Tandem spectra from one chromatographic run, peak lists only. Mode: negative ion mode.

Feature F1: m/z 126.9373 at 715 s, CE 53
59.0136 19
66.1811 16
78.5246 17
82.9464 100

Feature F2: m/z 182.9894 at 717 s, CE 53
68.9958 100
112.9871 27

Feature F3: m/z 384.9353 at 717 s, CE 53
91.9899 76
112.9873 100
113.8534 53
143.0300 56

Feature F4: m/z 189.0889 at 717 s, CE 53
61.9883 100
74.0253 20
91.9916 16
97.0420 38
101.0672 11
101.0737 41
145.0628 74
189.0894 21

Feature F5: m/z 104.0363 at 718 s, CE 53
51.0644 3
72.0093 52
74.0250 100
91.9915 6
104.0365 51

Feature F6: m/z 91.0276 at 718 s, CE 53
51.6317 87
56.1516 92
62.2527 94
74.3756 100
75.9859 98

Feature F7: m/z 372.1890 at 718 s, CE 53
58.0299 63
73.0409 53
91.9889 83
91.9943 70
114.1063 30
187.1098 35
214.1581 45
372.1909 100

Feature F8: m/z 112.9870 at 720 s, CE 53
68.9959 100
112.9875 3

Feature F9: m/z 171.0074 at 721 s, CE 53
78.9595 100
96.9709 3
171.0080 3

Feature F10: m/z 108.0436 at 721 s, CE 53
60.0130 6
60.0785 5
61.9885 12
63.9627 8
75.0132 56
77.0288 100
91.9911 7
108.0438 59

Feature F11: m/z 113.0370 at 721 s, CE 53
68.9958 100

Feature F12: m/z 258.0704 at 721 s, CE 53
53.8973 29
70.0300 47
72.0090 42
74.0251 76
91.9900 52
104.0363 46
113.0368 56
114.0209 100
131.0478 74
148.9288 35
174.8456 34
194.8332 32
258.0706 32

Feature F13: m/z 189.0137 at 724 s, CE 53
61.9883 100
74.0249 19
80.9963 35
91.9907 48
101.0732 19
127.0527 18
145.0633 24

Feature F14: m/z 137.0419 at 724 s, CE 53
74.0239 13
92.0482 100
93.0355 15
119.0182 18
137.0421 43

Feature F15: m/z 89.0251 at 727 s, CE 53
55.9501 2
55.9531 1
59.0135 2
71.0141 2
73.0138 2
89.0252 100

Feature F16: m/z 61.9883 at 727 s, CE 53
61.9884 100

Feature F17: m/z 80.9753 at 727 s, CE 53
53.2444 72
60.7556 73
64.2548 78
65.3938 91
68.5380 79
79.3767 100

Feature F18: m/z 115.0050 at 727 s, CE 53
51.5426 35
59.5170 39
67.5751 40
68.9958 58
71.0141 100
71.1131 42
88.1871 48
88.3674 42
91.9902 96
111.2200 51

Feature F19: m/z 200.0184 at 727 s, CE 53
71.0140 48
88.0411 98
132.0318 100
196.3610 37

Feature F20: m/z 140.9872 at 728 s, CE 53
60.1837 60
66.0703 68
68.9959 100
82.6876 76

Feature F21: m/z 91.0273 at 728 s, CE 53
52.1325 80
57.1958 72
69.8796 91
80.7290 100

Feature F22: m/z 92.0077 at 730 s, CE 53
57.3479 78
68.1998 91
88.0493 100
89.3015 89

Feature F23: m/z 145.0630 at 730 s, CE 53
88.0410 41
91.9908 67
101.0731 81
145.0631 100

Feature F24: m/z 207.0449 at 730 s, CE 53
61.7795 73
86.6056 100
88.2186 80
91.9938 90
101.1884 91
135.9585 89
148.2932 96
162.5030 90
182.9108 86

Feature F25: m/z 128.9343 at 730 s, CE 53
70.6308 13
72.2856 14
84.9438 100
112.6917 14

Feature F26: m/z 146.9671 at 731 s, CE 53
53.9735 3
56.4417 3
61.9883 100
77.3668 3
102.2531 3
134.8245 3

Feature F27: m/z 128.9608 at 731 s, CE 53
80.9713 12
84.9436 100
85.0860 12
91.9909 18
116.1380 10

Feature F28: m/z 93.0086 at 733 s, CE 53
53.4325 52
58.0746 53
65.0146 100
83.4416 51
88.7607 61
93.0101 99

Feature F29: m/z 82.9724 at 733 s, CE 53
60.9717 99
72.9177 100

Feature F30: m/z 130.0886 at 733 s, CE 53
61.9884 48
75.0680 6
88.0415 11
91.9900 11
126.1417 5
130.0886 100

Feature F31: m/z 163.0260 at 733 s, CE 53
50.0666 72
80.0211 76
83.8451 79
91.9926 100
121.5117 79

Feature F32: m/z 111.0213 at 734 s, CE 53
78.9594 100
91.9885 5
109.0129 4
111.0215 66

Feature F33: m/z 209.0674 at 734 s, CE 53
52.8933 49
68.9960 73
83.9798 50
91.9914 100
119.8520 51

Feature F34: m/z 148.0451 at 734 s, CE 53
50.1255 56
50.4166 53
91.9886 100
97.8337 69
103.2230 57

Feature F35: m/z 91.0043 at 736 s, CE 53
50.6173 92
51.0688 99
51.1469 83
60.3541 92
66.4839 98
70.2695 100

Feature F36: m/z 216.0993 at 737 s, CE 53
71.9878 23
88.0413 100
91.9913 46
216.0995 55

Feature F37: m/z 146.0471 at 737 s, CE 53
51.3138 24
54.5415 24
86.0705 35
101.8275 33
102.0573 100
115.6054 36
146.0471 47

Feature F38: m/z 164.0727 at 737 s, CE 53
56.0095 41
91.9873 50
91.9924 100
164.0730 50

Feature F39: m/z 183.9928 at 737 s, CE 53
67.9747 8
68.9959 100
69.9993 50
113.9902 13
155.1498 10

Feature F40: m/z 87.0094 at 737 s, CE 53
63.0190 43
76.3413 52
77.0399 46
87.0096 100

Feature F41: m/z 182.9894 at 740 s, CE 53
68.9958 100
112.9872 26

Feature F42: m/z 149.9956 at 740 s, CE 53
56.3707 37
63.1589 39
89.2535 38
94.4982 46
103.2939 48
110.2272 43
128.7252 45
149.9960 100

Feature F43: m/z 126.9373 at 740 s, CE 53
51.1895 7
52.6035 6
57.3069 7
61.3951 7
67.6843 7
73.6990 8
82.9465 100
91.9910 16
98.7455 8
104.6806 9

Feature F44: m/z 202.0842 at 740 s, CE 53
55.9079 15
73.0465 14
80.9039 17
88.0409 100
91.9875 20
91.9927 39
98.0257 18
107.0029 16
110.8588 19
113.0369 40
161.9820 14
202.0842 24

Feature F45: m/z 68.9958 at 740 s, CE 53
50.2466 100

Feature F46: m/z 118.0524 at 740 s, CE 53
61.9300 31
72.0093 64
74.0251 100
91.9916 72
118.0520 44

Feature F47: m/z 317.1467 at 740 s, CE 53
88.0412 100
91.9902 42
101.0733 74
113.0899 29
117.1410 26
140.0847 34
209.7795 27
216.8568 23
236.9354 33
317.1464 32

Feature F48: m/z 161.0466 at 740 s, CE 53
55.8297 60
56.3149 57
58.9115 60
86.6623 83
91.9911 100
138.5880 79

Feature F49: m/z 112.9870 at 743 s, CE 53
68.9959 100
112.9870 4

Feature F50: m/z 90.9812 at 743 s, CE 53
54.3406 90
63.7337 100
67.6305 94

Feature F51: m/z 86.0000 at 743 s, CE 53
64.9994 12
86.0003 100

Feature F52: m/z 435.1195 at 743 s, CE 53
60.0460 33
69.0916 34
91.9908 100
92.0391 33
118.9634 33
174.8086 41
270.8644 34
302.2079 44
361.6522 40

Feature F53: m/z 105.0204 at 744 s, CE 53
59.0138 100
66.9352 16
75.0092 18
89.9357 15
105.0206 33

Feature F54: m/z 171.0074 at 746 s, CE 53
78.9594 100
91.9885 3
96.9708 4
141.0547 3
171.0076 4

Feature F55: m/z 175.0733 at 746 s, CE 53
71.0017 5
84.9230 5
87.0095 11
88.0411 100
91.9910 8
145.0632 45
175.0730 11

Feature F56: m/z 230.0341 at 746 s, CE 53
59.0137 10
63.9053 6
68.9959 83
69.9992 29
77.9889 7
79.9578 12
80.9657 100
112.9870 18
113.9903 13
120.8325 6
124.9499 7
192.1343 7
216.9256 7
230.0349 10

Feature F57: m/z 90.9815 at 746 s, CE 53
58.5842 100
65.8332 99

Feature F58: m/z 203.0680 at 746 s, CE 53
57.0364 47
74.0252 100
84.0464 46
91.9908 53
99.9502 40
128.0371 61

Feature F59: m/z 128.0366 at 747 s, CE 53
51.6562 41
58.4510 40
68.1995 47
69.2301 39
91.9913 100
104.0669 45

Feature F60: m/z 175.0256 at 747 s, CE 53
52.9823 4
55.0744 4
60.0242 3
73.0411 5
74.0251 6
87.0096 7
88.0410 100
101.0734 7
131.1295 5
145.0634 42
145.8567 4
159.0199 4

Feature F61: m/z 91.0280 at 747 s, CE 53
53.4202 82
60.3138 86
62.3552 85
66.7740 84
88.3868 100

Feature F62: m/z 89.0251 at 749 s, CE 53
63.9399 1
67.0498 1
71.0141 3
87.0097 2
89.0252 100

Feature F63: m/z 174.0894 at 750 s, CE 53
91.9932 7
126.9454 6
131.0840 100
163.8482 5

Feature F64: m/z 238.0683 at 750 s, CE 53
61.9883 100
64.0677 3
91.9882 10
91.9944 11

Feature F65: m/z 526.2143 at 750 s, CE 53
53.0845 22
73.0409 100
80.0013 24
83.0402 22
91.9883 26
91.9934 60
106.1380 28
113.0372 34
130.0633 61
150.1940 24
151.9507 28
327.3179 32
360.4173 30
526.2167 97

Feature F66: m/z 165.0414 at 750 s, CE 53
55.8170 49
67.8643 64
71.3474 50
75.0092 91
87.9749 56
91.9920 100
120.6786 57
131.4654 55
160.4119 71

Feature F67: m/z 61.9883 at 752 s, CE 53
61.9884 100

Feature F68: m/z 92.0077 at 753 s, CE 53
62.8496 84
71.4911 89
74.4328 100

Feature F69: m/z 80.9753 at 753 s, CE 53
53.2518 69
58.3741 83
61.8917 84
68.6092 93
73.0720 100
74.4269 88

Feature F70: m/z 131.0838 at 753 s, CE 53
55.0668 8
56.9084 8
65.8920 9
85.0664 11
87.0459 10
87.0577 10
91.9935 33
131.0840 100

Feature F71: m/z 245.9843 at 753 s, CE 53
61.9883 100
65.0550 3
69.0647 2
195.0450 3

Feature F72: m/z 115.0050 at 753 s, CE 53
59.9117 58
68.9963 53
71.0141 100
76.0557 51
91.9934 92
108.0638 56

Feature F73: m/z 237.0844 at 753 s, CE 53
61.9883 100
91.9904 3
201.7619 2
222.7797 2

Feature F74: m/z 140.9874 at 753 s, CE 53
66.3664 78
68.9957 98
135.1161 100

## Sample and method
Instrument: Thermo Q Exactive Orbitrap
Run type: pooled QC
Sample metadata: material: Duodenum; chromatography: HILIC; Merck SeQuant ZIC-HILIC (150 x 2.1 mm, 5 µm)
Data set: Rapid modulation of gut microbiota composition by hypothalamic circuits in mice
